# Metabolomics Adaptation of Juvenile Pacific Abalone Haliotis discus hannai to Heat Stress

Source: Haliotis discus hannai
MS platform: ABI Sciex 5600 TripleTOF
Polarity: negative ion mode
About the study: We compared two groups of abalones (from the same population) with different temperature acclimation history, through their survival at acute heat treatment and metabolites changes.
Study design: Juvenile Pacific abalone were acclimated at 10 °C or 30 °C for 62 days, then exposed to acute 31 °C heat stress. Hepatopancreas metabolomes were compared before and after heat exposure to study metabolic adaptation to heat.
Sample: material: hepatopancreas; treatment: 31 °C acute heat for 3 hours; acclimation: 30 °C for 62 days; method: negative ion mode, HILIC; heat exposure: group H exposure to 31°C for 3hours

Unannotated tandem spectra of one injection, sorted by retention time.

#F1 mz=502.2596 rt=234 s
**high (over 25%)** 61.989 407.200
**mid (5 to 25%)** 82.065 94.029 109.043 116.002 120.012 122.970 153.003 154.058 155.082 164.008 168.091 174.076 201.021 227.056 231.006 242.034 259.150 259.978 264.125 267.080 279.090 291.091 303.971 382.028 442.262 466.321

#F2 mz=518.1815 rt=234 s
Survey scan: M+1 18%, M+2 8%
**high (over 25%)** 122.974
**mid (5 to 25%)** 61.988
**low (up to 5%)** 79.960 94.982 152.996 482.293

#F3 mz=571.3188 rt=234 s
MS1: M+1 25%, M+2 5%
**high (over 25%)** 122.977 153.001 241.016 255.230 315.049 391.238 569.512
**mid (5 to 25%)** 78.958 98.032 116.931 117.927 118.912 120.010 134.866 167.014 171.006 175.995 192.957 393.072 406.990 409.215 414.194 428.996 433.239 436.929 438.072 439.250 527.284

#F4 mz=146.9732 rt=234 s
**high (over 25%)** 61.990
**low (up to 5%)** 45.996

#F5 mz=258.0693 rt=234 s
**high (over 25%)** 41.999 59.014 60.031 61.988 72.008 98.062 100.041 109.945 114.056 124.007 125.022 137.015 138.097 145.017 150.054 160.039 163.014 164.875 177.898 178.014 180.001 181.008 196.169 196.975 198.028 201.839 221.843 222.074

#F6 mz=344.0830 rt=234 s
**high (over 25%)** 122.977
**mid (5 to 25%)** 79.960 94.981 284.274

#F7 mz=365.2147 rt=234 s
**high (over 25%)** 59.014 61.990 79.955 82.031 83.053 87.005 92.961 94.981 99.019 100.043 100.958 111.009 113.098 116.070 122.974 125.102 126.023 139.074 144.032 158.077 161.130 168.044 176.015 180.926 183.059 201.025 282.868 327.164

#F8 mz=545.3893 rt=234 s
**high (over 25%)** 61.987 152.994 457.237
**mid (5 to 25%)** 66.013 74.020 78.958 121.943 122.977 127.086 128.032 147.032 154.002 155.183 155.856 158.059 167.009 171.080 174.020 181.136 182.053 217.006 329.400 331.195 341.166 342.203 458.199 479.169 482.290

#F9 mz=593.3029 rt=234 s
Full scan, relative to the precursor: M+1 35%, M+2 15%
**high (over 25%)** 78.959 94.975 105.991 122.977 128.032 140.990 153.001 158.066 162.984 165.066 171.082 183.074 188.088 194.955 198.036 219.972 225.064 227.063 241.012 249.018 259.055 261.042 277.086 277.217 315.057 413.208 513.328 545.155

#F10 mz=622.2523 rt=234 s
**high (over 25%)** 61.991 79.954 124.006 124.976 126.912 141.010 167.020 169.975 182.058 227.065 242.176 262.053 265.978 282.087 323.178 353.108 357.234 374.999 376.014 413.214 422.226 441.092 458.013 469.233 479.978 559.216 593.281 622.252

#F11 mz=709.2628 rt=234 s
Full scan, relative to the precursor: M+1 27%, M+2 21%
**high (over 25%)** 61.988 122.972 123.992 167.025 167.811 180.063 208.017 238.043 268.107 276.037 284.016 310.113 325.182 387.104 433.160 441.937 478.240 490.802 503.186 529.009 566.959 611.266 629.248 641.223 650.258 673.238 677.229 691.168

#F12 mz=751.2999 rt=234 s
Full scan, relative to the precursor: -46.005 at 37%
**high (over 25%)** 61.986 133.996 141.015 167.011 209.007 236.076 249.020 278.900 325.187 351.196 352.997 356.109 371.025 382.960 443.057 518.870 529.280 549.245 571.969 574.005 586.884 592.908 597.251 605.149 631.079 669.382 691.179 709.221

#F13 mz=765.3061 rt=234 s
**high (over 25%)** 61.989 79.956 164.990 167.016 182.043 184.011 289.217 291.168 301.211 311.163 313.084 361.128 395.010 405.251 406.993 408.971 438.199 447.015 454.189 530.995 575.305 586.043 592.966 600.928 619.231 621.005 658.263 705.480

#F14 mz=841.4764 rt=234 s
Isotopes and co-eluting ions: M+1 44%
**high (over 25%)** 124.000 143.989 167.016 230.126 251.985 275.983 281.032 356.204 384.036 388.995 407.151 497.127 502.981 504.931 514.066 546.212 546.593 546.998 573.988 574.274 595.144 597.234 615.292 629.255 634.310 765.271 765.388 781.451

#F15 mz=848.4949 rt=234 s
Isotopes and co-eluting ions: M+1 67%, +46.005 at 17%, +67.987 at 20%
**high (over 25%)** 167.018 173.039 174.945 183.025 198.032 258.051 282.068 354.004 395.058 499.012 516.267 609.006 645.322 669.854 683.295 690.071 710.936 726.227 727.007 756.998 767.139 780.359 785.427 786.901 792.972 841.243 841.386

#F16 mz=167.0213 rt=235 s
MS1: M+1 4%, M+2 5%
**high (over 25%)** 79.959 124.009
**low (up to 5%)** 64.969 68.999 106.986 120.945

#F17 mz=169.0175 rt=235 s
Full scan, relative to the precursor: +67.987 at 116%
**high (over 25%)** 81.955 96.956 124.014 126.001
**mid (5 to 25%)** 59.021 79.958 82.958 103.918 106.983 132.927

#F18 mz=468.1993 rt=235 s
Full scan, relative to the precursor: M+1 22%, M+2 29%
**high (over 25%)** 61.988 67.013 79.955 100.037 109.043 115.044 122.977 124.036 126.030 126.907 135.989 150.019 162.068 164.085 166.053 167.014 180.092 182.045 183.084 185.040 200.044 200.960 203.991 218.011 227.096 236.106 267.112 275.111

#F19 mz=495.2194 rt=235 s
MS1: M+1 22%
**high (over 25%)** 61.990
**mid (5 to 25%)** 113.021 122.974 182.036 196.110 207.041 430.969 468.308
**low (up to 5%)** 72.993 81.954 98.949 132.863 138.052 164.011 167.016 171.030 175.019 177.033 243.084 252.912 254.979 255.129 256.852 298.030 306.104 309.976 329.206 331.062

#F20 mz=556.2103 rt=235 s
**high (over 25%)** 122.974
**mid (5 to 25%)** 61.989 79.954 95.036 101.023 103.981 115.040 125.035 143.989 152.992 154.053 160.925 167.011 171.012 183.013 192.032 199.135 202.029 209.979 227.096 259.944 264.966 282.994 292.925 316.960 329.216 332.980 335.065

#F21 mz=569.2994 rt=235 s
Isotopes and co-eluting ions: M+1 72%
**high (over 25%)** 61.984 105.990 112.953 116.928 122.980 135.968 158.974 167.009 171.008 172.991 182.043 226.969 228.063 241.020 244.113 244.977 249.087 253.211 264.980 266.040 290.137 301.075 308.178 322.971 346.979 361.029 380.165 389.203

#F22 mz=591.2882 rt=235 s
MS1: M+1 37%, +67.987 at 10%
**high (over 25%)** 61.987 94.981 122.977 123.973 126.052 136.052 137.989 138.857 138.975 145.047 151.026 155.082 182.051 194.908 196.012 205.044 227.065 241.022 261.056 275.197 410.040 411.082 411.193 415.176 422.114 427.057 449.002 569.260

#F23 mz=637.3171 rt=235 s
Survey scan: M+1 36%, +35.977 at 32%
**high (over 25%)** 59.014 61.991 95.971 168.982 182.053 184.047 215.114 227.067 247.117 265.051 267.077 292.957 320.088 320.224 335.207 336.982 387.065 413.914 455.223 470.914 473.155 475.249 500.237 530.283 535.828 539.232 574.304 577.295

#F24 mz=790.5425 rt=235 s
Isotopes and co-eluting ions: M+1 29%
**high (over 25%)** 656.443 730.459
**mid (5 to 25%)** 167.009 183.029 257.012 277.079 298.076 431.368 520.080 530.276 574.287 577.342 637.336 640.935 646.954 655.518 660.883 665.798 668.564 670.920 671.099 692.979 698.205 699.334 699.531 701.015 720.497 727.901

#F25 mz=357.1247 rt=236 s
**high (over 25%)** 45.004 45.995 59.012 61.989 79.960 87.030 88.041 94.936 96.011 97.067 98.027 105.003 113.023 116.079 122.970 124.007 125.104 130.089 132.981 147.039 167.014 187.078 192.962 199.071 217.082 256.987 274.999 297.036

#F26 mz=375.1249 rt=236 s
**high (over 25%)** 59.014 173.021 216.999 314.967
**mid (5 to 25%)** 44.999 61.995 79.955 92.024 95.046 96.962 107.036 111.033 113.033 119.016 124.006 134.962 137.009 139.026 150.022 153.988 156.983 159.037 162.045 169.098 174.991 177.089 182.053 272.959

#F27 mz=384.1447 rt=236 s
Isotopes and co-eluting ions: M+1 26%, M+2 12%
**high (over 25%)** 61.987
**mid (5 to 25%)** 75.008 99.009
**low (up to 5%)** 59.015 62.907 71.016 72.991 80.026 90.032 95.952 102.056 109.057 122.977 127.051 136.065 163.030 168.009 170.059 172.096 176.067 182.064 192.966 206.059 210.201 216.997 218.198 219.978 276.114

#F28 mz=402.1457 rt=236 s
**high (over 25%)** 61.987 358.215
**mid (5 to 25%)** 59.012 74.026 122.946 124.009 139.096 140.031 141.015 149.110 150.105 152.007 154.989 176.038 180.033 186.133 188.152 194.114 198.958 200.050 209.111 209.955 210.093 223.000 223.984 234.985 259.971 314.229

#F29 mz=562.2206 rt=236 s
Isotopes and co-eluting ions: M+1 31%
**high (over 25%)** 61.988 167.014 456.237 518.242
**mid (5 to 25%)** 79.959 123.045 124.003 126.899 135.088 157.002 172.076 182.058 185.057 186.089 200.100 216.094 221.994 231.008 244.060 251.047 255.109 315.963 322.024 329.879 365.142 412.226 440.260 468.253

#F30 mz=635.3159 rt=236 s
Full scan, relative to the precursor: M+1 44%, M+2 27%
**high (over 25%)** 182.043
**mid (5 to 25%)** 61.991 85.003 139.976 141.018 152.014 152.989 156.995 158.121 167.005 169.027 181.827 183.053 183.204 186.851 223.206 241.022 253.077 259.018 295.068 313.137 315.049 319.231 328.976 347.752 397.147 398.989 575.086
